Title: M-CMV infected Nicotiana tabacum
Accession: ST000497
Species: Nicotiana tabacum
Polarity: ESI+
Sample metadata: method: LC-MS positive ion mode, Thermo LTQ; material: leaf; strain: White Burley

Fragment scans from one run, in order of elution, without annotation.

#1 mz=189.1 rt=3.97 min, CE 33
188.9|8; 172.1|3; 171.1|100;
170.5|12; 155.9|3

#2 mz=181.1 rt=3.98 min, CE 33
164.1|2; 163.1|24; 162.0|4;
160.9|3; 149.0|4; 135.0|24;
134.0|100; 133.0|67; 132.1|5

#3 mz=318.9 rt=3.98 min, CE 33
301.3|66; 300.2|100; 291.0|15;
290.2|15; 288.2|6; 287.1|13;
286.2|16; 283.1|7; 282.4|5;
275.3|8; 274.1|9; 272.4|15;
271.3|8; 263.2|9; 261.3|6;
257.1|9; 247.1|7; 244.4|5;
226.2|15; 216.3|5; 207.2|5;
167.1|8

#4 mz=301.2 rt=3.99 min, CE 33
271.2|11; 270.3|4; 134.0|100;
133.0|94

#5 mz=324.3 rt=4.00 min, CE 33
295.3|27; 294.3|100; 293.2|12;
191.1|9; 190.0|51; 189.1|4;
172.1|7

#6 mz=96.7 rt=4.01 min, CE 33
96.9|80; 95.9|100

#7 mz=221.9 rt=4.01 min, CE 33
207.1|12; 204.9|46; 204.1|73;
203.2|100; 195.2|10; 194.2|16;
193.1|24; 191.2|13; 190.0|21;
189.0|31; 179.1|13; 178.1|19;
177.1|14; 176.0|15; 175.1|16;
165.1|21; 163.0|11; 161.0|14;
150.9|10; 150.0|10; 133.0|12;
117.9|11

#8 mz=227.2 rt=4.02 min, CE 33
210.2|3; 209.1|70; 196.1|3;
195.0|100; 180.1|15

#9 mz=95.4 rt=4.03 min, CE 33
95.9|95; 94.9|100

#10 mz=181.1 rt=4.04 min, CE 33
164.1|2; 162.9|13; 161.9|4;
160.9|2; 148.9|2; 135.0|23;
134.0|100; 133.0|63; 131.9|4

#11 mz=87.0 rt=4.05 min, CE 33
86.9|100; 69.0|1

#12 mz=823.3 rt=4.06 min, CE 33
805.5|98; 791.4|43; 790.3|4;
789.3|7; 773.6|25; 772.9|4;
700.2|43; 668.4|11; 661.3|6;
660.3|17; 659.3|31; 643.4|23;
629.4|3; 628.3|11; 627.3|17;
611.5|9; 538.3|100; 506.3|16

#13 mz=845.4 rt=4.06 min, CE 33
827.7|3; 814.5|28; 813.4|100;
723.5|6; 722.5|19; 691.5|7;
690.5|18; 650.5|4

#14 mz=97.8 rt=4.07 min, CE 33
98.0|100; 70.1|1; 68.9|3;
54.9|3

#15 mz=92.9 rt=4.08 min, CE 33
92.9|100; 75.1|1; 74.0|1;
60.9|4

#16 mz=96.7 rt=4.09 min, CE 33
96.9|100; 68.9|1; 54.9|1

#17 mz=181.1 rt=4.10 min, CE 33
163.0|100; 135.0|3; 134.0|14;
132.9|9; 125.0|3

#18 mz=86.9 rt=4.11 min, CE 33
86.9|100; 69.1|1

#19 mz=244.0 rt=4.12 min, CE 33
227.0|100

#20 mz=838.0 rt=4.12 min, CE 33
820.9|9; 820.3|9; 819.5|38;
818.4|7; 816.1|7; 809.9|6;
806.6|10; 805.4|84; 804.7|42;
787.2|9; 784.3|5; 756.1|7;
749.8|6; 715.3|7; 714.3|100;
682.4|13; 676.1|21; 675.1|26;
657.4|19; 653.7|40; 643.4|13;
552.5|7

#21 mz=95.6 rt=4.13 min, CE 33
96.0|100; 95.0|89

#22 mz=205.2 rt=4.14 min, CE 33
188.0|7; 187.1|100; 186.1|34;
174.1|2; 172.9|2; 170.0|29;
169.2|8; 148.9|3

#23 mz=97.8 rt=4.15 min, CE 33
98.0|100; 95.0|1; 68.8|2;
54.9|2

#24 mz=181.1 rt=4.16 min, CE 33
164.0|3; 163.0|40; 161.9|5;
160.9|2; 148.9|4; 135.0|25;
133.9|100; 132.9|65; 132.1|5

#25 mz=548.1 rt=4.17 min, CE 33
531.2|100; 414.2|2; 385.4|2

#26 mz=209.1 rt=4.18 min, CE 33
191.0|100; 173.1|6; 152.8|12;
135.0|13; 123.0|6; 109.0|28

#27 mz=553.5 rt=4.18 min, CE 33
536.4|4; 535.3|8; 534.5|3;
510.4|12; 509.2|34; 492.4|5;
491.5|10; 375.3|2; 374.2|10;
332.3|14; 331.2|48; 330.2|4;
311.2|6; 287.1|3; 246.1|5;
245.0|100; 203.1|11; 202.3|2

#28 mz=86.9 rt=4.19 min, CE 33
86.9|100; 68.9|1

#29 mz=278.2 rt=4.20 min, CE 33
234.3|16; 233.2|100; 205.1|2;
192.1|2; 191.2|10; 179.1|2;
155.1|11; 116.9|18; 105.0|14;
90.8|14

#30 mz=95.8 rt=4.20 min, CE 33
95.9|69; 94.9|100
